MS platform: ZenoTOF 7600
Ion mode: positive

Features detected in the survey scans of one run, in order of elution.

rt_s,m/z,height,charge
360,1242.735,1.8e2,-
360,1355.806,2.3e2,-
360,932.678,3.0e2,-
360,877.878,2.2e2,-
360,1242.651,1.8e2,-
360,1491.688,2.6e2,-
360,1674.655,1.8e2,-
360,1491.390,2.5e2,-
360,794.103,1.9e2,-
360,1507.695,1.8e2,-
361,932.433,2.6e2,-
361,1242.989,2.0e2,-
361,1491.084,1.9e2,1
361,829.270,4.1e2,-
361,829.108,2.8e2,-
361,887.353,2.7e2,-
361,877.700,1.7e2,-
361,877.936,2.3e2,-
361,829.161,2.2e2,-
361,1065.633,2.1e2,-
361,942.934,2.1e2,-
361,994.658,4.7e2,-
361,1490.880,4.3e2,-
361,1355.716,3.0e2,-
361,932.680,2.5e2,-
361,838.166,1.9e2,-
362,794.052,3.8e2,-
362,829.164,2.4e2,-
362,932.806,1.7e2,-
362,595.157,4.9e2,-
362,994.860,1.9e2,-
362,1355.802,1.8e2,-
362,1491.690,1.9e2,-
362,1656.655,3.2e2,-
363,877.762,2.1e2,-
363,1355.532,1.7e2,-
363,877.876,2.5e2,-
363,1491.790,2.0e2,-
363,1508.093,1.7e2,-
363,1491.390,2.0e2,1
